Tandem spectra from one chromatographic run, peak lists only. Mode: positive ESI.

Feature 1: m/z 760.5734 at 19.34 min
[184.0596, 1000]
[185.0433, 268]
[186.0556, 112]

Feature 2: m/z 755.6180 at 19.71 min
[184.0733, 1000]
[185.0770, 245]
[186.0777, 102]
[755.6195, 35]

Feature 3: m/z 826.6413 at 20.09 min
[184.1389, 155]
[462.3850, 108]
[464.3611, 32]
[557.4645, 28]
[585.4421, 28]
[604.1949, 48]
[627.5276, 95]
[629.6913, 69]
[641.6730, 59]
[650.9601, 35]
[661.9391, 49]
[717.5339, 21]
[723.6088, 20]
[739.5388, 39]
[766.5291, 51]
[767.6243, 221]
[768.6456, 1000]
[791.6802, 28]
[797.1283, 27]
[808.8571, 32]
[809.8402, 30]

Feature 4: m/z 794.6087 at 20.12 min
[184.0572, 971]
[184.8904, 26]
[611.5372, 203]
[735.5179, 1000]

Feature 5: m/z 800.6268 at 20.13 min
[184.0340, 481]
[185.0629, 102]
[186.0720, 72]
[464.4424, 43]
[520.3543, 164]
[601.3935, 24]
[676.6243, 25]
[741.7014, 55]
[742.6082, 1000]
[756.6962, 21]
[768.7371, 56]
[771.0801, 39]
[771.8879, 24]

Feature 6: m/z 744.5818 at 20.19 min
[184.0016, 1000]
[184.9975, 179]
[186.0003, 53]
[503.2480, 39]
[504.3572, 33]
[601.5262, 22]
[603.5068, 174]

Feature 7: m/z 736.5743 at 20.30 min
[124.9998, 31]
[184.0733, 1000]
[185.0769, 253]
[186.0777, 106]

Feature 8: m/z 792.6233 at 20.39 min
[184.0774, 150]
[607.6525, 35]
[651.6112, 106]
[732.5529, 22]
[733.6122, 198]
[734.6215, 1000]

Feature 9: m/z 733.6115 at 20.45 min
[184.0732, 1000]
[185.0769, 258]
[186.0777, 101]

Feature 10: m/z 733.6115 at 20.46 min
[184.0229, 1000]
[185.0085, 310]
[186.1354, 122]
[715.6108, 168]

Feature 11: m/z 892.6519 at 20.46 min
[760.5901, 124]
[761.6252, 587]
[833.6881, 26]
[834.6589, 1000]

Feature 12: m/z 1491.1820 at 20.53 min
[713.6399, 20]
[730.9415, 33]
[731.6146, 452]
[745.6068, 29]
[760.5875, 729]
[774.5857, 78]
[943.6249, 1000]

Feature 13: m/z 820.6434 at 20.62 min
[184.0076, 957]
[637.5770, 161]
[761.5024, 1000]
[762.6557, 292]
[782.5913, 131]
[783.6613, 27]

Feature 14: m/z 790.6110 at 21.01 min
[124.9998, 48]
[184.0733, 1000]
[185.0770, 420]
[186.0777, 420]
[187.0813, 91]

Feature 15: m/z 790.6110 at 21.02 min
[184.0168, 1000]
[185.0211, 483]
[185.9983, 428]
[187.0252, 112]

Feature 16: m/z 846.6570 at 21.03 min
[184.0327, 185]
[413.3553, 28]
[786.6303, 23]
[787.7613, 104]
[788.6701, 1000]
[808.6151, 132]
[809.7558, 73]
[828.6204, 23]

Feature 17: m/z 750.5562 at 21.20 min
[146.9818, 116]
[184.0732, 304]
[185.0770, 62]
[186.0779, 21]
[439.2027, 24]
[495.2661, 554]
[551.3285, 1000]
[604.5404, 29]
[607.3916, 717]
[625.5113, 26]
[626.5203, 50]
[663.4540, 176]

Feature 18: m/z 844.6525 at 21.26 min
[184.0874, 123]
[268.1758, 62]
[550.5841, 25]
[659.7821, 250]
[661.6574, 28]
[703.6783, 33]
[760.6869, 48]
[785.6211, 719]
[786.6800, 1000]
[812.7463, 37]
[844.6558, 70]

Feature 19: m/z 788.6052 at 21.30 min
[184.0090, 1000]
[185.0055, 229]
[186.0065, 55]
[504.1755, 27]

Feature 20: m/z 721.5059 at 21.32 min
[100.0015, 25]
[145.0511, 31]
[164.1859, 28]
[184.0732, 1000]
[185.0771, 262]
[186.0777, 164]
[210.9665, 29]
[214.9397, 29]
[385.7590, 31]
[416.8942, 27]
[418.3006, 26]
[434.7569, 31]
[604.1133, 36]
[654.7065, 26]
[701.2695, 30]
[705.8508, 33]

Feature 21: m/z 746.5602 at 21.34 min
[124.9997, 23]
[184.0732, 1000]
[185.0770, 119]
[603.5304, 22]
[604.5373, 31]
[605.5415, 249]

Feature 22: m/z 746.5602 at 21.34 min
[184.0686, 330]
[185.0401, 39]
[603.5719, 91]
[604.5867, 161]
[605.5635, 1000]
[728.6275, 36]

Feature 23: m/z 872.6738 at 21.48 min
[557.4631, 25]
[812.5765, 47]
[813.6393, 183]
[814.6351, 1000]
[815.3599, 32]
[834.7112, 182]
[835.7470, 39]

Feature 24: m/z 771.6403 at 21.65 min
[184.0612, 1000]
[185.0745, 32]
[630.6078, 72]
[711.5785, 102]
[712.5773, 37]
[753.6774, 147]

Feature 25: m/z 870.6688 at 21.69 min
[685.8309, 21]
[687.7005, 111]
[786.7033, 39]
[811.6326, 1000]
[812.6926, 653]

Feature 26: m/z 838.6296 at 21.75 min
[184.0184, 1000]
[524.3770, 24]
[554.3475, 65]
[779.5497, 112]
[780.6370, 41]

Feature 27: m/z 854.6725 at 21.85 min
[184.1268, 23]
[491.4244, 31]
[494.5333, 133]
[502.3477, 23]
[507.4550, 22]
[520.3293, 109]
[611.7585, 24]
[629.3994, 25]
[669.7216, 25]
[677.6569, 29]
[730.7564, 23]
[769.6911, 209]
[772.5099, 83]
[791.6935, 24]
[794.6422, 166]
[795.7394, 193]
[796.6357, 1000]
[797.5461, 50]
[818.8875, 54]
[822.8251, 61]
[836.5558, 104]
[837.6284, 88]

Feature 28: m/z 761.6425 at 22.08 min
[184.0783, 1000]
[185.0693, 256]
[186.0329, 151]
[743.7052, 237]

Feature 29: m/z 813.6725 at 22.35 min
[184.0987, 1000]
[185.0588, 239]
[186.0497, 97]
[794.9613, 35]
[795.7612, 200]

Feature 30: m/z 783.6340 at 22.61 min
[146.9818, 113]
[184.0732, 70]
[578.5856, 29]
[600.5689, 612]
[724.5615, 1000]
[783.6356, 250]

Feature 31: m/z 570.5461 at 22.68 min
[121.0647, 21]
[123.0732, 28]
[125.1563, 13]
[135.0648, 50]
[137.1606, 31]
[149.1074, 37]
[151.1334, 17]
[158.1553, 17]
[163.1842, 14]
[172.1489, 20]
[207.1732, 21]
[225.1553, 258]
[253.2868, 15]
[254.2468, 136]
[271.2750, 49]
[272.2896, 511]
[299.2290, 236]
[327.2657, 11]
[328.3170, 96]
[496.5154, 44]
[514.5753, 12]
[570.5394, 1000]

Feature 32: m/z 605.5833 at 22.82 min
[264.2438, 32]
[265.2156, 24]
[299.2154, 795]
[300.2294, 42]
[345.3505, 37]
[346.2800, 688]
[569.7408, 70]
[570.5228, 873]
[587.0347, 35]
[587.8700, 178]
[588.5600, 1000]

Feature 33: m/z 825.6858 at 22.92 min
[184.0363, 1000]
[184.9607, 20]
[642.5560, 40]
[765.7128, 94]
[766.5792, 668]
[807.6607, 206]

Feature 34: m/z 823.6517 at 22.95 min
[146.9818, 91]
[184.0732, 447]
[185.0770, 48]
[618.6070, 27]
[638.5842, 103]
[639.5883, 333]
[640.5913, 976]
[763.5803, 223]
[764.5831, 1000]
[823.6566, 269]

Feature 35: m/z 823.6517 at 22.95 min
[184.0715, 28]
[639.6711, 26]
[640.6749, 48]
[762.9328, 39]
[763.8426, 546]
[764.6329, 1000]
[765.2459, 22]

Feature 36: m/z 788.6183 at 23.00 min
[184.0062, 1000]
[185.0024, 68]
[392.2908, 25]
[663.6115, 90]
[664.6011, 136]
[730.5076, 543]
[770.7015, 41]

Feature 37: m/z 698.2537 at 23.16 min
[147.0657, 96]
[149.0450, 562]
[167.0556, 100]
[207.0324, 134]
[209.0117, 46]
[221.0846, 1000]
[225.0431, 772]
[227.0221, 26]
[239.0952, 408]
[281.0512, 400]
[285.0104, 23]
[295.1034, 294]
[299.0617, 361]
[313.1137, 41]
[355.0702, 84]
[359.0293, 27]
[369.1223, 108]

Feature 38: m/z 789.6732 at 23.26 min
[184.0757, 1000]
[185.0314, 235]
[186.0290, 76]
[770.6939, 62]
[771.6827, 145]

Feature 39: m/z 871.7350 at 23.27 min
[184.1498, 140]
[251.1239, 42]
[268.2344, 733]
[269.1873, 204]
[587.4819, 37]
[605.4777, 85]
[688.6088, 127]
[689.8547, 51]
[753.7501, 56]
[786.7056, 224]
[787.6665, 1000]
[797.5068, 31]
[801.0219, 113]
[811.8425, 119]
[812.7077, 110]
[813.6091, 919]
[814.5792, 43]
[833.4636, 66]
[835.6177, 98]
[852.7739, 35]
[853.8007, 180]
[854.9656, 43]

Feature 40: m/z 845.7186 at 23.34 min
[183.9960, 359]
[268.1777, 705]
[269.0981, 357]
[531.1511, 372]
[536.4598, 187]
[543.3917, 330]
[553.3458, 145]
[607.4229, 243]
[612.8548, 247]
[683.4793, 474]
[705.8016, 216]
[759.8571, 151]
[775.6881, 157]
[785.7010, 149]
[787.7330, 996]
[807.9874, 272]
[809.6533, 366]
[810.8683, 352]
[815.9454, 501]
[827.7388, 755]
[836.3292, 1000]
[837.2435, 551]

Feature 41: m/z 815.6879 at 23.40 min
[184.0417, 1000]
[185.0731, 253]
[186.0804, 97]
[797.7286, 247]

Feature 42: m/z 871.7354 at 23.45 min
[184.1488, 185]
[185.1157, 116]
[268.1685, 85]
[269.2233, 132]
[528.3454, 146]
[593.3487, 65]
[635.3339, 74]
[686.8086, 110]
[687.9296, 91]
[688.7283, 391]
[689.6488, 105]
[766.5650, 92]
[785.8126, 67]
[787.7473, 488]
[795.8729, 76]
[800.7173, 192]
[811.8511, 269]
[812.7117, 816]
[813.6954, 1000]
[852.8549, 127]
[853.8394, 218]
[854.8206, 173]

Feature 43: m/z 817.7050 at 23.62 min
[184.0519, 1000]
[185.0521, 276]
[186.1112, 97]
[799.8434, 135]
[817.6932, 32]

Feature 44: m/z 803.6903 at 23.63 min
[184.0787, 1000]
[185.0656, 226]
[186.0704, 80]
[784.7667, 76]
[785.8289, 174]
[803.6883, 29]

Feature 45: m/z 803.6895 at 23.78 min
[184.0067, 1000]
[185.0070, 184]
[186.0338, 34]
[784.6450, 152]
[785.6509, 106]

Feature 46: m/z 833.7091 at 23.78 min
[184.0403, 1000]
[184.9091, 22]
[385.3195, 32]
[386.2852, 29]
[448.3401, 139]
[449.4387, 114]
[525.0981, 23]
[618.6276, 43]
[650.6608, 25]
[774.6028, 179]
[804.3377, 161]
[815.7398, 133]
[824.4431, 49]

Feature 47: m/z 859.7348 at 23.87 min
[184.0329, 778]
[385.3228, 388]
[386.2089, 155]
[474.4201, 1000]
[475.4696, 812]
[521.5695, 80]
[576.2805, 85]
[603.5170, 167]
[621.3015, 336]
[648.6093, 117]
[772.6009, 109]
[781.6301, 173]
[782.7188, 196]
[799.7924, 210]
[800.7270, 310]
[801.5336, 186]
[823.7343, 108]
[829.6260, 338]
[830.3769, 147]
[831.2722, 89]
[840.9510, 177]
[841.7706, 713]

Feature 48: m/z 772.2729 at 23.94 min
[147.0657, 70]
[149.0449, 495]
[167.0555, 96]
[184.0733, 148]
[207.0323, 134]
[209.0114, 34]
[221.0845, 1000]
[225.0430, 720]
[227.0233, 27]
[239.0951, 389]
[281.0511, 337]
[285.0096, 37]
[295.1034, 210]
[299.0616, 346]
[313.1136, 29]
[355.0700, 107]
[369.1224, 77]

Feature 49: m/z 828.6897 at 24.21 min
[184.0226, 1000]
[184.9383, 38]
[768.6038, 61]
[769.6066, 224]
[799.2076, 89]
[810.6665, 81]

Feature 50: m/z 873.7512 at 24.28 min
[184.1427, 237]
[250.1170, 132]
[268.0375, 534]
[269.1872, 225]
[344.1444, 105]
[546.4374, 111]
[555.7357, 118]
[576.7693, 101]
[589.5762, 92]
[593.6653, 95]
[594.4285, 224]
[635.5759, 94]
[688.9142, 155]
[733.8044, 135]
[760.9182, 153]
[788.7706, 276]
[789.7344, 518]
[802.7319, 165]
[813.8062, 185]
[815.5180, 1000]
[856.2335, 306]
[856.9813, 133]

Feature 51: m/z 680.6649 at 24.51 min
[283.3216, 33]
[330.3061, 68]
[368.4060, 39]
[381.2197, 32]
[383.2882, 48]
[407.4326, 37]
[411.3482, 29]
[413.3507, 31]
[415.3199, 39]
[422.4285, 113]
[604.7111, 485]
[607.5315, 59]
[618.7883, 33]
[622.7005, 1000]
[623.6987, 34]
[625.5886, 38]
[628.6887, 80]
[644.7297, 34]
[645.7504, 70]
[662.0016, 35]
[662.8087, 519]
[663.9368, 68]

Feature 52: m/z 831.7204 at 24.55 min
[184.0385, 1000]
[185.0354, 287]
[186.0068, 105]
[813.6970, 315]

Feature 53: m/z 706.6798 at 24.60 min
[138.0808, 187]
[156.9406, 205]
[184.0725, 474]
[201.8612, 164]
[262.2518, 795]
[337.2342, 660]
[373.9286, 205]
[453.2180, 241]
[454.2224, 480]
[579.3601, 363]
[580.3613, 1000]
[610.2368, 199]

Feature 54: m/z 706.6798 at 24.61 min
[184.1203, 24]
[337.2728, 102]
[433.3973, 23]
[453.3015, 34]
[454.2250, 55]
[461.3939, 66]
[465.5246, 28]
[523.6340, 36]
[547.5954, 44]
[579.4047, 305]
[580.3734, 715]
[581.4401, 81]
[630.6467, 660]
[646.6121, 119]
[648.6945, 1000]
[651.0403, 39]
[660.7176, 25]
[670.7593, 35]
[671.7208, 45]
[687.7292, 48]
[688.7641, 130]
[689.7473, 175]

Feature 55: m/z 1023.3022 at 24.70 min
[666.4053, 125]
[759.3866, 153]
[793.4765, 149]
[831.7147, 138]
[840.0085, 173]
[842.1392, 213]
[852.6671, 138]
[853.9440, 166]
[881.5986, 159]
[890.7398, 217]
[919.4938, 140]
[923.8862, 128]
[938.5220, 618]
[947.6970, 320]
[962.0062, 153]
[963.7045, 1000]
[964.8660, 378]
[979.1934, 353]
[988.3568, 220]
[993.7495, 151]
[1005.6510, 531]
[1006.6573, 208]

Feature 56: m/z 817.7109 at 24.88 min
[184.0594, 1000]
[185.0499, 113]
[186.1158, 45]
[757.6130, 44]
[758.6212, 21]
[799.7446, 196]

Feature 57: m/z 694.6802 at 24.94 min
[309.3206, 70]
[311.3644, 28]
[356.3540, 23]
[370.4291, 29]
[423.4504, 31]
[535.7597, 30]
[562.9092, 37]
[570.6345, 50]
[571.3795, 47]
[609.2072, 57]
[618.6087, 576]
[620.3341, 26]
[631.0782, 29]
[634.7070, 24]
[636.6037, 1000]
[637.6335, 54]
[658.5374, 43]
[662.4314, 33]
[663.7656, 33]
[676.6818, 427]
[677.7756, 61]
[686.0884, 37]

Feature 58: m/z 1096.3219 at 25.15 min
[431.2029, 309]
[729.2514, 128]
[786.5878, 188]
[787.6263, 171]
[813.8211, 243]
[814.7199, 299]
[837.8492, 150]
[866.8594, 132]
[909.4374, 154]
[960.9080, 130]
[979.6578, 160]
[1011.8148, 280]
[1014.4128, 364]
[1018.9557, 141]
[1035.9691, 420]
[1036.8165, 437]
[1037.9155, 1000]
[1038.9989, 245]
[1077.2021, 120]
[1078.2240, 341]
[1078.9764, 555]
[1079.9388, 138]

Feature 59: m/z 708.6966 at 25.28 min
[411.1439, 39]
[435.3453, 33]
[523.4533, 63]
[549.4510, 25]
[632.6105, 961]
[633.6104, 73]
[648.5395, 22]
[649.9444, 89]
[650.6021, 1000]
[651.5272, 182]
[652.4450, 22]
[690.8301, 56]
[691.5407, 89]

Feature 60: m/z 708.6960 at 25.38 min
[344.2286, 29]
[384.1472, 23]
[411.4361, 97]
[425.4137, 21]
[426.5233, 29]
[465.5459, 54]
[523.5376, 38]
[549.4680, 28]
[581.3940, 31]
[605.1547, 24]
[632.7138, 504]
[643.7354, 32]
[648.3096, 57]
[649.6681, 51]
[650.6951, 1000]
[652.6498, 29]
[681.7239, 23]
[690.6409, 115]
[691.6693, 136]

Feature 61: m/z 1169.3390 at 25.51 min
[445.2424, 127]
[743.7703, 276]
[752.6104, 255]
[753.5908, 318]
[834.6435, 125]
[835.9720, 311]
[836.6863, 329]
[889.0870, 288]
[913.1140, 147]
[941.8981, 148]
[959.8648, 191]
[1012.1227, 140]
[1027.7963, 126]
[1036.2034, 258]
[1085.9836, 185]
[1087.9305, 312]
[1110.1844, 458]
[1112.0697, 159]
[1136.5059, 215]
[1138.1556, 215]
[1152.5428, 1000]
[1153.2870, 573]

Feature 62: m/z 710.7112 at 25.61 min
[311.3104, 27]
[409.4272, 123]
[411.3376, 159]
[437.3734, 541]
[439.4130, 42]
[465.4263, 62]
[467.4126, 33]
[493.4869, 35]
[495.4872, 78]
[523.5541, 397]
[551.5062, 1000]
[577.5094, 44]
[605.5881, 110]
[652.7884, 48]
[692.6852, 41]
[693.6794, 54]

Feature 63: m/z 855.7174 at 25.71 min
[131.0520, 43]
[146.9817, 141]
[172.0516, 43]
[177.1277, 45]
[184.0731, 458]
[191.8457, 51]
[232.9392, 52]
[267.2985, 50]
[279.1975, 55]
[293.2072, 68]
[340.9735, 52]
[346.6541, 48]
[385.2897, 46]
[580.1935, 48]
[599.4547, 122]
[650.6479, 162]
[665.5895, 44]
[672.6249, 87]
[699.5589, 50]
[795.6392, 52]
[796.6307, 340]
[855.7054, 1000]

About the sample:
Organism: Homo sapiens
MS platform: LTQ Velos ETD
Study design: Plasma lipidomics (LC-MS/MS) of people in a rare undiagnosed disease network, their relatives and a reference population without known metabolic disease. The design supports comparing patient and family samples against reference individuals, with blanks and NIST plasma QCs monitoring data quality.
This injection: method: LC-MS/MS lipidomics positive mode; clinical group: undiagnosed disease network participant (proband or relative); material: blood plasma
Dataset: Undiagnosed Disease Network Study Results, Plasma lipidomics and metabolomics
